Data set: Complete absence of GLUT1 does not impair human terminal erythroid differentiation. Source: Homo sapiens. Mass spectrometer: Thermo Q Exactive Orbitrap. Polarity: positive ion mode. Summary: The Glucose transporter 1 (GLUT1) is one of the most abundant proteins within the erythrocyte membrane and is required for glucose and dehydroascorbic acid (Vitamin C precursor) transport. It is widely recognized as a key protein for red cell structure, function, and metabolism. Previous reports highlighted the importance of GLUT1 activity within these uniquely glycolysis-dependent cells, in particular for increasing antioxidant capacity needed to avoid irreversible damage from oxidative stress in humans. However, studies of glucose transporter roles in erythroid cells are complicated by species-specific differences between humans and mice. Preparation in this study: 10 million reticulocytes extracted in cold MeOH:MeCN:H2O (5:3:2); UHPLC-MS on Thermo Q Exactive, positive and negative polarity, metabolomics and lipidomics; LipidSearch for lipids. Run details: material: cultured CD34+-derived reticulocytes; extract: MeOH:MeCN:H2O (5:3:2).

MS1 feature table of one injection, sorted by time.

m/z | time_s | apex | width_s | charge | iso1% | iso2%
128.9508 | 179 | 8.9e3 | 36 | - | - | -
184.1443 | 179 | 7.1e3 | 10 | - | - | -
257.1676 | 179 | 6.0e3 | 5 | - | - | -
99.0142 | 179 | 1.1e4 | 9 | - | - | -
182.9850 | 180 | 4.6e4 | 42 | - | - | -
135.0028 | 180 | 1.0e4 | 7 | - | - | -
139.1229 | 180 | 6.9e3 | 10 | - | - | -
98.9846 | 180 | 4.8e3 | 5 | - | - | -
216.9225 | 180 | 1.1e4 | 7 | - | - | -
383.3301 | 181 | 6.4e4 | 4 | 1 | 31 | -
593.4166 | 181 | 4.1e4 | 4 | 1 | 47 | -
746.5083 | 181 | 3.3e4 | 40 | 1 | 61 | -
328.3204 | 181 | 2.4e4 | 3 | - | - | -
571.4349 | 181 | 1.9e4 | 3 | - | - | -
138.9952 | 181 | 1.5e4 | 37 | - | - | -
213.9826 | 181 | 6.2e3 | 18 | - | - | -
796.5141 | 181 | 5.1e3 | 3 | - | - | -
99.0557 | 181 | 2.0e5 | 3 | 1 | 5 | -
140.0817 | 181 | 1.7e5 | 17 | - | - | -
708.5103 | 181 | 8.6e4 | 12 | 1 | 48 | 13
87.0923 | 181 | 8.3e4 | 3 | - | - | -
112.0872 | 181 | 8.2e4 | 18 | - | - | -
663.4524 | 181 | 7.7e4 | 11 | - | - | -
163.0977 | 181 | 7.4e4 | 11 | - | - | -
122.0714 | 181 | 7.4e4 | 12 | - | - | -
126.1027 | 181 | 7.3e4 | 11 | - | - | -
357.1464 | 181 | 3.2e4 | 13 | - | - | -
124.0507 | 181 | 2.9e4 | 17 | - | - | -
138.1025 | 181 | 2.3e4 | 12 | - | - | -
580.3600 | 181 | 1.9e4 | 4 | - | - | -
748.5259 | 181 | 1.9e4 | 49 | - | - | -
406.3281 | 181 | 1.6e4 | 3 | - | - | -
160.0742 | 181 | 1.4e4 | 7 | - | - | -
86.0607 | 181 | 1.3e4 | 47 | - | - | -
134.0712 | 181 | 1.2e4 | 25 | - | - | -
152.1181 | 181 | 1.2e4 | 15 | - | - | -
130.5333 | 181 | 9.5e3 | 19 | - | - | -
520.3553 | 181 | 9.4e3 | 22 | - | - | -
177.1133 | 181 | 9.0e3 | 10 | - | - | -
384.3466 | 181 | 8.9e3 | 3 | - | - | -
184.8886 | 181 | 8.3e3 | 5 | - | - | -
768.4889 | 181 | 7.6e3 | 13 | - | - | -
259.1690 | 181 | 7.3e3 | 4 | - | - | -
512.4154 | 181 | 7.1e3 | 23 | - | - | -
556.1729 | 181 | 6.2e3 | 11 | - | - | -
582.2065 | 181 | 6.1e3 | 6 | - | - | -
602.3425 | 181 | 5.7e3 | 2 | - | - | -
409.3305 | 182 | 3.5e4 | 2 | - | - | -
395.3151 | 182 | 2.8e4 | 2 | - | - | -
431.3124 | 182 | 2.1e4 | 3 | - | - | -
417.2968 | 182 | 2.0e4 | 3 | - | - | -
955.5881 | 182 | 1.9e4 | 2 | 1 | 60 | -
135.0665 | 182 | 1.0e4 | 31 | - | - | -
132.0767 | 182 | 6.0e3 | 12 | - | - | -
186.9808 | 182 | 5.9e3 | 6 | - | - | -
371.3150 | 182 | 5.3e3 | 4 | - | - | -
418.7473 | 182 | 8.6e3 | 14 | - | - | -
207.0173 | 182 | 8.4e3 | 44 | - | - | -
716.2284 | 182 | 7.8e3 | 4 | - | - | -
144.1018 | 182 | 7.2e3 | 71 | - | - | -
223.1802 | 182 | 5.7e3 | 8 | - | - | -
212.1359 | 182 | 4.6e3 | 8 | - | - | -
249.1846 | 183 | 2.2e4 | 3 | - | - | -
385.3458 | 183 | 8.3e4 | 3 | 1 | 28 | -
403.3565 | 183 | 1.9e4 | 4 | - | - | -
367.3355 | 183 | 1.8e4 | 4 | - | - | -
701.4086 | 183 | 7.4e3 | 11 | - | - | -
172.1523 | 183 | 6.6e3 | 18 | - | - | -
872.5358 | 183 | 6.5e3 | 5 | - | - | -
415.0359 | 184 | 1.1e4 | 6 | - | - | -
257.1355 | 184 | 6.3e3 | 24 | - | - | -
85.0767 | 184 | 1.9e5 | 4 | - | - | -
179.0925 | 184 | 1.4e5 | 13 | - | - | -
557.0938 | 184 | 9.7e4 | 6 | 1 | 47 | 34
541.1200 | 184 | 9.4e4 | 6 | 1 | 55 | 32
564.1958 | 184 | 6.2e4 | 5 | 1 | 48 | 32
87.0923 | 184 | 5.2e4 | 4 | - | - | -
89.5072 | 184 | 4.6e4 | 5 | - | - | -
136.0868 | 184 | 4.4e4 | 5 | - | - | -
137.0821 | 184 | 3.2e4 | 15 | - | - | -
161.0820 | 184 | 2.4e4 | 8 | - | - | -
425.3383 | 184 | 1.8e4 | 4 | 1 | 45 | -
519.1384 | 184 | 1.7e4 | 6 | 1 | 55 | 51
121.0636 | 184 | 1.4e4 | 18 | - | - | -
197.1031 | 184 | 1.2e4 | 14 | - | - | -
503.1069 | 184 | 9.7e3 | 4 | - | - | -
117.1025 | 184 | 7.7e3 | 46 | - | - | -
228.1956 | 184 | 6.7e3 | 3 | - | - | -
415.3562 | 184 | 6.0e3 | 3 | - | - | -
184.1442 | 184 | 5.3e3 | 3 | - | - | -
169.9772 | 184 | 5.0e3 | 4 | - | - | -
97.0765 | 185 | 5.0e4 | 4 | - | - | -
281.0505 | 185 | 3.5e4 | 6 | 1 | 26 | -
322.0770 | 185 | 2.0e4 | 7 | - | - | -
152.0817 | 185 | 1.8e4 | 19 | - | - | -
188.0921 | 185 | 8.0e3 | 7 | - | - | -
200.0928 | 185 | 5.8e3 | 6 | - | - | -
531.3863 | 185 | 5.6e3 | 5 | - | - | -
455.3487 | 185 | 7.2e3 | 4 | - | - | -
371.1006 | 186 | 1.3e5 | 3 | 1 | 25 | 16
656.2248 | 186 | 7.9e4 | 3 | 1 | 54 | 39
355.0693 | 186 | 4.2e4 | 3 | 1 | 29 | -
445.1191 | 186 | 3.3e4 | 3 | 1 | 34 | -
224.0625 | 186 | 1.5e4 | 3 | - | - | -
225.0601 | 186 | 1.5e4 | 2 | - | - | -
299.0612 | 186 | 1.2e4 | 7 | - | - | -
99.0557 | 187 | 1.9e5 | 5 | - | - | -
633.1489 | 187 | 1.3e5 | 3 | 1 | 59 | 41
223.0633 | 187 | 1.2e5 | 3 | - | - | -
733.5565 | 187 | 1.9e4 | 30 | - | - | -
840.5706 | 187 | 1.6e4 | 9 | - | - | -
248.0585 | 187 | 1.6e4 | 3 | - | - | -
774.5646 | 187 | 1.5e4 | 6 | - | - | -
601.4854 | 187 | 1.3e4 | 8 | - | - | -
792.5856 | 187 | 1.1e4 | 7 | - | - | -
117.0661 | 187 | 9.0e3 | 3 | - | - | -
744.5881 | 187 | 7.0e3 | 9 | - | - | -
817.5781 | 187 | 7.0e3 | 11 | - | - | -
838.6276 | 187 | 6.6e3 | 3 | - | - | -
161.1324 | 187 | 5.6e3 | 3 | - | - | -
749.6230 | 187 | 5.5e3 | 4 | - | - | -
808.5826 | 187 | 1.6e5 | 8 | 1 | 48 | -
503.3698 | 187 | 8.3e4 | 3 | 1 | 28 | -
830.5655 | 187 | 5.7e4 | 7 | 1 | 50 | 22
818.6025 | 187 | 5.5e4 | 7 | 1 | 54 | 18
754.5348 | 187 | 4.7e4 | 8 | 1 | 44 | -
780.5512 | 187 | 4.4e4 | 9 | - | - | -
971.5839 | 187 | 3.7e4 | 3 | 1 | 68 | -
641.4779 | 187 | 3.5e4 | 7 | 1 | 51 | -
796.5464 | 187 | 2.9e4 | 6 | 1 | 47 | -
809.6648 | 187 | 2.6e4 | 7 | 1 | 70 | -
834.5978 | 187 | 2.1e4 | 7 | 1 | 56 | -
811.6012 | 187 | 2.0e4 | 7 | - | - | -
838.5564 | 187 | 2.0e4 | 8 | 1 | 43 | -
463.3774 | 187 | 1.9e4 | 3 | - | - | -
768.5863 | 187 | 1.9e4 | 5 | 1 | 59 | -
828.5498 | 187 | 1.8e4 | 6 | 1 | 45 | -
802.5325 | 187 | 1.8e4 | 7 | 1 | 60 | -
475.2967 | 187 | 1.6e4 | 7 | - | - | -
821.5229 | 187 | 1.5e4 | 7 | - | - | -
728.5187 | 187 | 1.3e4 | 7 | - | - | -
619.5266 | 187 | 1.1e4 | 7 | - | - | -
778.5335 | 187 | 9.9e3 | 6 | - | - | -
492.3230 | 187 | 9.2e3 | 9 | - | - | -
795.6042 | 187 | 8.6e3 | 6 | - | - | -
759.5724 | 187 | 7.7e3 | 5 | - | - | -
353.2292 | 187 | 6.9e3 | 8 | - | - | -
547.3569 | 187 | 6.2e3 | 6 | - | - | -
758.2200 | 187 | 6.0e3 | 8 | - | - | -
794.5313 | 188 | 3.1e4 | 6 | 1 | 59 | -
665.5683 | 188 | 2.1e4 | 6 | 1 | 47 | -
772.5491 | 188 | 1.7e4 | 6 | 1 | 53 | -
339.2866 | 188 | 1.1e4 | 2 | - | - | -
270.2787 | 188 | 8.3e4 | 2 | 1 | 19 | -
140.0681 | 188 | 7.5e4 | 8 | - | - | -
419.3512 | 188 | 1.7e4 | 3 | - | - | -
908.7742 | 188 | 1.3e4 | 8 | - | - | -
597.4115 | 188 | 1.2e4 | 4 | - | - | -
904.4749 | 188 | 1.2e4 | 12 | 1 | 59 | -
881.7558 | 188 | 9.9e3 | 7 | 1 | 79 | -
824.5786 | 188 | 9.6e3 | 8 | - | - | -
823.6379 | 188 | 8.7e3 | 8 | 1 | 77 | -
766.5701 | 188 | 8.2e3 | 6 | - | - | -
796.5820 | 188 | 8.0e3 | 7 | - | - | -
800.5786 | 188 | 7.9e3 | 4 | - | - | -
802.5929 | 188 | 7.6e3 | 7 | - | - | -
267.0584 | 188 | 6.4e3 | 6 | - | - | -
844.6170 | 188 | 5.9e3 | 3 | - | - | -
826.5902 | 188 | 5.5e3 | 3 | - | - | -
707.5404 | 188 | 4.4e3 | 4 | - | - | -
441.3332 | 189 | 7.7e4 | 4 | 1 | 30 | -
781.5548 | 189 | 2.1e4 | 8 | - | - | -
822.5620 | 189 | 1.1e4 | 7 | - | - | -
602.4879 | 189 | 9.3e3 | 6 | - | - | -
137.0248 | 189 | 7.9e3 | 60 | - | - | -
615.4957 | 189 | 7.5e3 | 5 | - | - | -
135.1168 | 189 | 6.9e3 | 40 | - | - | -
586.5159 | 189 | 5.8e4 | 5 | 1 | 42 | -
457.3282 | 189 | 1.0e4 | 3 | - | - | -
775.5681 | 189 | 8.3e3 | 6 | - | - | -
841.5754 | 189 | 6.8e3 | 7 | - | - | -
193.1586 | 189 | 4.6e3 | 6 | - | - | -
140.0817 | 190 | 1.4e5 | 3 | - | - | -
179.0925 | 190 | 1.2e5 | 3 | - | - | -
163.0977 | 190 | 7.1e4 | 3 | - | - | -
87.0923 | 190 | 6.5e4 | 3 | - | - | -
126.1027 | 190 | 5.8e4 | 3 | - | - | -
467.3490 | 190 | 4.2e4 | 4 | 1 | 31 | -
298.3100 | 190 | 2.8e4 | 3 | - | - | -
907.7709 | 190 | 2.4e4 | 7 | - | - | -
445.3669 | 190 | 1.9e4 | 7 | - | - | -
564.5342 | 190 | 9.9e3 | 8 | - | - | -
937.7451 | 190 | 7.9e3 | 14 | - | - | -
640.5626 | 190 | 7.6e3 | 5 | - | - | -
643.4775 | 190 | 6.5e3 | 5 | - | - | -
909.7768 | 190 | 4.8e3 | 3 | - | - | -
556.1732 | 190 | 4.8e3 | 3 | - | - | -
151.1310 | 190 | 4.8e3 | 5 | - | - | -
369.2973 | 190 | 4.5e3 | 5 | - | - | -
381.2969 | 190 | 1.3e5 | 2 | 1 | 23 | -
365.3021 | 190 | 1.2e4 | 2 | - | - | -
100.5104 | 190 | 5.0e3 | 10 | - | - | -
117.1388 | 190 | 4.4e3 | 5 | - | - | -
256.2631 | 191 | 1.1e5 | 2 | 1 | 16 | -
422.3833 | 191 | 6.7e3 | 3 | - | - | -
385.3459 | 191 | 1.8e4 | 3 | - | - | -
295.0897 | 191 | 5.7e3 | 5 | - | - | -
403.3563 | 192 | 9.5e3 | 2 | - | - | -
72.0690 | 192 | 2.0e5 | 6 | - | - | -
123.0792 | 192 | 9.1e4 | 6 | - | - | -
82.0532 | 192 | 6.7e4 | 6 | - | - | -
96.0687 | 192 | 2.3e4 | 4 | - | - | -
112.0508 | 192 | 2.1e4 | 6 | - | - | -
75.0561 | 192 | 1.3e4 | 5 | - | - | -
84.0563 | 192 | 1.2e4 | 3 | - | - | -
97.0639 | 192 | 8.5e3 | 2 | - | - | -
130.0499 | 192 | 6.2e3 | 3 | - | - | -
140.0817 | 193 | 2.0e5 | 3 | 1 | 7 | -
179.0925 | 193 | 1.5e5 | 3 | 1 | 9 | -
111.0920 | 193 | 1.0e5 | 4 | 1 | 9 | -
126.1026 | 193 | 9.5e4 | 3 | 1 | 6 | -
112.0872 | 193 | 9.4e4 | 4 | - | - | -
163.0976 | 193 | 9.0e4 | 4 | 1 | 9 | -
122.0714 | 193 | 8.9e4 | 4 | 1 | 7 | -
87.0923 | 193 | 8.5e4 | 3 | - | - | -
98.0717 | 193 | 7.6e4 | 4 | - | - | -
97.0765 | 193 | 6.8e4 | 3 | - | - | -
136.0868 | 193 | 5.9e4 | 4 | - | - | -
110.0716 | 193 | 5.6e4 | 3 | - | - | -
95.0609 | 193 | 5.2e4 | 3 | - | - | -
153.1133 | 193 | 4.4e4 | 4 | - | - | -
96.0561 | 193 | 4.3e4 | 4 | - | - | -
955.5888 | 193 | 4.2e4 | 3 | 1 | 60 | -
124.0507 | 193 | 3.8e4 | 3 | - | - | -
137.0821 | 193 | 3.7e4 | 4 | - | - | -
138.0661 | 193 | 3.4e4 | 3 | - | - | -
109.0763 | 193 | 3.3e4 | 4 | - | - | -
70.0660 | 193 | 3.2e4 | 3 | - | - | -
71.0612 | 193 | 3.2e4 | 7 | - | - | -
113.1076 | 193 | 3.1e4 | 7 | - | - | -
161.0820 | 193 | 3.0e4 | 4 | - | - | -
68.0503 | 193 | 2.9e4 | 4 | - | - | -
138.1024 | 193 | 2.7e4 | 4 | - | - | -
120.0558 | 193 | 2.7e4 | 4 | - | - | -
151.0977 | 193 | 2.6e4 | 4 | - | - | -
950.6334 | 193 | 2.5e4 | 3 | 1 | 66 | -
148.0868 | 193 | 2.5e4 | 4 | - | - | -
135.0790 | 193 | 2.2e4 | 3 | - | - | -
149.0821 | 193 | 2.1e4 | 3 | - | - | -
155.1289 | 193 | 2.1e4 | 4 | - | - | -
152.0817 | 193 | 2.1e4 | 4 | - | - | -
150.1025 | 193 | 2.0e4 | 4 | - | - | -
167.1289 | 193 | 1.8e4 | 7 | - | - | -
107.0607 | 193 | 1.8e4 | 4 | - | - | -
121.0636 | 193 | 1.7e4 | 3 | - | - | -
134.0712 | 193 | 1.6e4 | 4 | - | - | -
108.0560 | 193 | 1.5e4 | 3 | - | - | -
76.0401 | 193 | 1.5e4 | 4 | - | - | -
154.0973 | 193 | 1.5e4 | 3 | - | - | -
101.1078 | 193 | 1.5e4 | 6 | - | - | -
175.0979 | 193 | 1.4e4 | 3 | - | - | -
152.1181 | 193 | 1.4e4 | 4 | - | - | -
127.0866 | 193 | 1.4e4 | 4 | - | - | -
160.0742 | 193 | 1.4e4 | 3 | - | - | -
177.1133 | 193 | 1.3e4 | 3 | - | - | -
259.1690 | 193 | 1.3e4 | 2 | - | - | -
115.0505 | 193 | 1.3e4 | 3 | - | - | -
194.1398 | 193 | 1.1e4 | 3 | - | - | -
117.0661 | 193 | 1.1e4 | 3 | - | - | -
84.0451 | 193 | 1.0e4 | 5 | - | - | -
192.1240 | 193 | 9.9e3 | 3 | - | - | -
177.0769 | 193 | 9.6e3 | 3 | - | - | -
97.0401 | 193 | 9.0e3 | 4 | - | - | -
139.0977 | 193 | 8.8e3 | 3 | - | - | -
115.0869 | 193 | 8.0e3 | 4 | - | - | -
180.1241 | 193 | 7.5e3 | 3 | - | - | -
114.0665 | 193 | 7.1e3 | 4 | - | - | -
90.0556 | 193 | 6.7e3 | 26 | - | - | -
139.0501 | 193 | 6.5e3 | 3 | - | - | -
131.9297 | 193 | 6.4e3 | 4 | - | - | -
94.0531 | 193 | 6.2e3 | 3 | - | - | -
128.1183 | 193 | 3.5e4 | 3 | - | - | -
125.1074 | 193 | 1.4e4 | 4 | - | - | -
114.1028 | 193 | 1.2e4 | 6 | - | - | -
135.0665 | 193 | 1.2e4 | 4 | - | - | -
197.1031 | 193 | 1.1e4 | 4 | - | - | -
169.1446 | 193 | 9.4e3 | 3 | - | - | -
129.1023 | 193 | 6.1e3 | 14 | - | - | -
168.1130 | 193 | 4.8e3 | 5 | - | - | -
726.5338 | 193 | 4.6e3 | 5 | - | - | -
123.0918 | 194 | 1.8e4 | 33 | - | - | -
181.1445 | 194 | 6.7e3 | 2 | - | - | -
127.1230 | 194 | 6.3e3 | 3 | - | - | -
765.0522 | 194 | 6.4e3 | 20 | - | - | -
186.9809 | 194 | 4.6e3 | 8 | - | - | -
350.3261 | 194 | 4.6e3 | 7 | - | - | -
464.1302 | 194 | 4.1e3 | 4 | - | - | -
284.2943 | 195 | 1.2e5 | 4 | 1 | 22 | -
111.5220 | 195 | 5.9e3 | 15 | - | - | -
157.0792 | 195 | 5.2e3 | 25 | - | - | -
772.5218 | 195 | 5.3e4 | 44 | 1 | 51 | -
371.1622 | 195 | 3.9e4 | 18 | 1 | 21 | -
504.3053 | 195 | 9.0e3 | 12 | - | - | -
785.4872 | 195 | 5.4e3 | 9 | - | - | -
322.0770 | 195 | 4.9e3 | 11 | - | - | -
750.5418 | 196 | 1.3e5 | 49 | 1 | 48 | -
116.1436 | 196 | 2.7e4 | 18 | - | - | -
483.3269 | 196 | 5.8e3 | 12 | - | - | -
758.2204 | 196 | 5.4e3 | 12 | - | - | -
728.5182 | 196 | 4.6e3 | 6 | - | - | -
818.5622 | 196 | 4.4e3 | 4 | - | - | -
310.3099 | 196 | 1.2e5 | 3 | 1 | 24 | -
811.5033 | 196 | 6.1e3 | 20 | - | - | -
439.1496 | 196 | 5.5e3 | 9 | - | - | -
429.1209 | 196 | 5.1e3 | 13 | - | - | -
137.0651 | 196 | 3.8e3 | 6 | - | - | -
776.2309 | 197 | 4.1e4 | 4 | 1 | 70 | 60
804.2623 | 197 | 1.2e4 | 5 | 1 | 77 | 69
768.4894 | 197 | 5.7e3 | 18 | - | - | -
760.4862 | 197 | 4.9e3 | 6 | - | - | -
482.3234 | 197 | 2.5e4 | 15 | - | - | -
781.1867 | 197 | 1.4e4 | 4 | 1 | 71 | 59
248.0586 | 197 | 4.4e3 | 3 | - | - | -
178.1589 | 197 | 4.2e3 | 4 | - | - | -
326.8763 | 198 | 5.1e3 | 15 | - | - | -
564.3648 | 198 | 7.1e3 | 7 | - | - | -
799.5404 | 198 | 5.7e3 | 20 | - | - | -
367.3354 | 200 | 2.5e4 | 5 | 1 | 33 | -
595.4326 | 200 | 1.0e4 | 4 | - | - | -
377.3258 | 200 | 5.2e3 | 9 | - | - | -
190.0712 | 200 | 3.8e3 | 6 | - | - | -
170.1538 | 200 | 9.1e3 | 58 | - | - | -
776.5177 | 200 | 6.8e3 | 19 | - | - | -
153.1385 | 200 | 5.3e3 | 5 | - | - | -
429.3723 | 200 | 5.1e3 | 10 | - | - | -
611.1834 | 200 | 5.0e3 | 7 | - | - | -
242.8473 | 200 | 4.7e3 | 7 | - | - | -
165.9909 | 200 | 4.3e3 | 10 | - | - | -
117.0742 | 200 | 4.2e3 | 3 | - | - | -
439.3816 | 200 | 4.1e3 | 5 | - | - | -
707.5398 | 200 | 4.0e3 | 3 | - | - | -
134.0812 | 200 | 3.9e3 | 3 | - | - | -
252.8761 | 200 | 3.9e3 | 7 | - | - | -
214.1448 | 201 | 4.5e3 | 6 | - | - | -
776.5559 | 201 | 2.7e4 | 36 | - | - | -
206.0666 | 201 | 8.7e3 | 75 | - | - | -
380.3366 | 201 | 6.7e3 | 26 | - | - | -
633.1493 | 201 | 5.1e3 | 14 | - | - | -
140.1069 | 201 | 5.0e3 | 9 | - | - | -
425.2869 | 201 | 4.6e3 | 8 | - | - | -
239.1487 | 201 | 4.0e3 | 5 | - | - | -
336.3255 | 202 | 5.0e4 | 3 | 1 | 21 | -
966.6285 | 202 | 1.7e4 | 3 | 1 | 58 | -
496.4201 | 202 | 8.3e3 | 33 | - | - | -
525.3739 | 202 | 6.5e3 | 24 | - | - | -
712.4893 | 202 | 6.4e3 | 16 | - | - | -
730.2922 | 202 | 5.9e3 | 5 | - | - | -
745.5879 | 202 | 3.8e3 | 3 | - | - | -
971.5838 | 202 | 3.2e4 | 3 | 1 | 59 | -
184.1330 | 202 | 5.8e3 | 9 | - | - | -
118.0654 | 202 | 5.5e3 | 5 | - | - | -
501.3756 | 202 | 5.3e3 | 8 | - | - | -
953.5374 | 203 | 7.1e3 | 5 | - | - | -
144.1382 | 203 | 4.9e3 | 10 | - | - | -
563.2269 | 203 | 1.6e4 | 7 | 1 | 37 | -
897.4769 | 203 | 9.1e3 | 8 | 1 | 64 | -
619.2892 | 203 | 7.6e3 | 9 | - | - | -
556.1731 | 203 | 6.3e3 | 20 | - | - | -
602.4873 | 203 | 4.4e3 | 8 | - | - | -
786.6553 | 203 | 4.0e3 | 4 | - | - | -
284.2943 | 204 | 1.9e4 | 5 | - | - | -
729.2889 | 204 | 1.3e4 | 6 | - | - | -
731.4141 | 204 | 1.2e4 | 8 | 1 | 45 | -
675.3516 | 204 | 8.1e3 | 6 | - | - | -
582.2065 | 204 | 7.6e3 | 23 | - | - | -
814.6861 | 204 | 6.0e3 | 24 | - | - | -
231.1239 | 204 | 4.8e3 | 8 | - | - | -
235.1690 | 204 | 4.6e3 | 7 | - | - | -
117.0742 | 204 | 4.6e3 | 6 | - | - | -
656.2249 | 204 | 4.1e3 | 3 | - | - | -
780.5826 | 204 | 7.1e3 | 25 | - | - | -
240.2319 | 204 | 5.8e3 | 21 | - | - | -
184.1443 | 204 | 4.8e3 | 31 | - | - | -
841.4133 | 205 | 8.1e3 | 8 | - | - | -
540.4463 | 205 | 6.5e3 | 19 | - | - | -
433.2980 | 205 | 5.9e3 | 17 | - | - | -
790.6205 | 205 | 5.5e3 | 22 | - | - | -
706.5831 | 205 | 5.4e3 | 21 | - | - | -
560.1310 | 205 | 4.7e3 | 6 | - | - | -
954.5407 | 205 | 4.3e3 | 4 | - | - | -
81.0455 | 205 | 9.8e4 | 3 | - | - | -
85.0767 | 205 | 5.8e4 | 2 | - | - | -
123.0801 | 205 | 1.0e4 | 4 | - | - | -
774.5989 | 205 | 6.2e3 | 12 | - | - | -
473.3443 | 205 | 5.9e3 | 26 | - | - | -
225.1345 | 205 | 5.2e3 | 15 | - | - | -
137.9641 | 205 | 4.8e3 | 23 | - | - | -
118.0654 | 205 | 4.4e3 | 4 | - | - | -
271.1670 | 205 | 4.0e3 | 6 | - | - | -
955.5893 | 206 | 2.3e4 | 3 | 1 | 68 | -
